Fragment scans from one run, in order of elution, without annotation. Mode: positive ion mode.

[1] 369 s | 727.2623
| m/z | rel. int. |
|---|---|
| 119.0876 | 172 |
| 184.0727 | 800 |
| 543.4872 | 668 |
| 544.4987 | 401 |
| 586.4755 | 347 |
| 666.4639 | 222 |
| 667.4911 | 999 |
| 668.4693 | 481 |
| 668.4976 | 365 |
| 692.4962 | 151 |
| 725.5464 | 309 |
| 725.5853 | 540 |

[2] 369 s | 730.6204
| m/z | rel. int. |
|---|---|
| 184.0734 | 999 |
| 185.0764 | 207 |
| 712.5837 | 44 |

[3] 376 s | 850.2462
| m/z | rel. int. |
|---|---|
| 184.0734 | 68 |
| 221.0821 | 18 |
| 223.0632 | 34 |
| 266.9973 | 32 |
| 281.0522 | 79 |
| 297.0824 | 34 |
| 299.0666 | 23 |
| 341.0176 | 99 |
| 355.0689 | 370 |
| 371.1049 | 258 |
| 415.0396 | 19 |
| 429.0874 | 141 |
| 445.1204 | 173 |
| 503.1129 | 59 |
| 519.1345 | 39 |
| 577.1249 | 37 |
| 806.5609 | 191 |
| 815.2097 | 146 |
| 850.2490 | 999 |

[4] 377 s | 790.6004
| m/z | rel. int. |
|---|---|
| 184.0739 | 396 |
| 369.3530 | 41 |
| 732.5514 | 999 |
| 756.5418 | 41 |
| 782.5641 | 141 |

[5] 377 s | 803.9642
| m/z | rel. int. |
|---|---|
| 184.0744 | 512 |
| 185.0774 | 40 |
| 782.5678 | 977 |
| 783.5712 | 999 |
| 784.5723 | 214 |

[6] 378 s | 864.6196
| m/z | rel. int. |
|---|---|
| 184.0749 | 105 |
| 806.5693 | 999 |
| 864.6230 | 159 |

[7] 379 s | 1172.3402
| m/z | rel. int. |
|---|---|
| 184.0724 | 89 |
| 621.4818 | 66 |
| 745.4777 | 105 |
| 758.5698 | 597 |
| 759.5538 | 41 |
| 759.5864 | 72 |
| 767.5745 | 46 |
| 770.5605 | 97 |
| 780.5496 | 554 |
| 781.5427 | 43 |
| 782.5674 | 913 |
| 783.5716 | 84 |
| 784.5762 | 57 |
| 804.5512 | 999 |
| 806.5631 | 225 |
| 828.5456 | 70 |
| 1172.3352 | 635 |

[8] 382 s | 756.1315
| m/z | rel. int. |
|---|---|
| 184.0727 | 999 |
| 185.0741 | 47 |

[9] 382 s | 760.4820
| m/z | rel. int. |
|---|---|
| 124.9997 | 46 |
| 184.0727 | 999 |
| 185.0758 | 499 |
| 186.0774 | 233 |
| 758.1310 | 87 |

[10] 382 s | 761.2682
| m/z | rel. int. |
|---|---|
| 184.0729 | 999 |
| 185.0757 | 278 |
| 186.0776 | 148 |

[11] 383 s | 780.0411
| m/z | rel. int. |
|---|---|
| 184.0728 | 618 |
| 185.0758 | 67 |
| 758.5660 | 744 |
| 759.5697 | 999 |
| 760.5729 | 376 |

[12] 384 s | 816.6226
| m/z | rel. int. |
|---|---|
| 184.0729 | 134 |
| 758.5680 | 999 |
| 816.6163 | 172 |

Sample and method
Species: Homo sapiens
This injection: material: serum; treatment: before aromatase inhibitor therapy; time: baseline; clinical group: no significant arthralgia, stayed on therapy; method: positive mode
Project: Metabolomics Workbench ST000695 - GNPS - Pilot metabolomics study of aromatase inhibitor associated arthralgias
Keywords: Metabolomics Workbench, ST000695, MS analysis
